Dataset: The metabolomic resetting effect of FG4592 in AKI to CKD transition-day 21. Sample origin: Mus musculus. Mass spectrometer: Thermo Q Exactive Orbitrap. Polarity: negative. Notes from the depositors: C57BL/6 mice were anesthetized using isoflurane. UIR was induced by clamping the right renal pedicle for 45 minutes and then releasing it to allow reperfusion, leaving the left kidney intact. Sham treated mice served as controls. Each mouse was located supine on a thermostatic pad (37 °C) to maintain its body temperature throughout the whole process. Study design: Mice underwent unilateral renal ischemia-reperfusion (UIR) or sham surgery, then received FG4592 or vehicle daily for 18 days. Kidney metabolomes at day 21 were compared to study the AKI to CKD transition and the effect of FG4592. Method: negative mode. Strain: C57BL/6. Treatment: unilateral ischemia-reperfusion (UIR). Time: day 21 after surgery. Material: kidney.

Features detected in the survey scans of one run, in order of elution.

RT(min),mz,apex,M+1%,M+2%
5.24,303.084,5.4e4,-,-
5.24,418.983,3.7e4,-,-
5.25,131.034,1.9e5,-,-
5.25,94.923,3.4e4,-,-
5.25,164.057,1.4e5,-,-
5.25,117.909,4.4e4,-,-
5.25,153.040,3.2e4,-,-
5.25,189.112,3.0e4,-,-
5.27,226.891,1.8e5,-,-
5.27,324.798,1.7e5,-,-
5.27,260.822,1.4e5,-,-
5.27,262.819,1.3e5,-,-
5.27,92.926,5.5e4,-,-
5.27,264.817,4.9e4,-,-
5.27,125.045,4.3e4,-,-
5.27,224.056,3.8e4,-,-
5.27,220.852,3.2e4,-,-
5.27,162.900,2.8e4,-,-
5.27,218.855,2.7e4,-,-
5.28,129.054,2.4e5,-,-
5.28,237.091,6.9e4,-,-
5.29,134.046,4.7e5,-,-
5.29,116.070,4.1e5,-,-
5.29,360.072,2.0e5,-,-
5.29,326.796,1.6e5,-,-
5.29,122.897,1.4e5,-,-
5.29,322.801,9.0e4,-,-
5.29,170.081,3.4e4,-,-
5.30,222.897,5.2e5,-,-
5.30,224.894,5.0e5,-,-
5.30,142.050,2.8e5,-,-
5.30,328.793,6.4e4,-,-
5.31,251.078,1.6e5,-,-
5.32,446.970,2.1e5,13,25
5.32,269.078,4.0e4,-,-
5.33,444.973,1.9e5,13,-
5.33,117.054,8.0e4,-,-
5.34,188.092,1.3e5,12,-
5.34,172.957,4.8e5,-,-
5.34,335.065,3.4e4,-,-
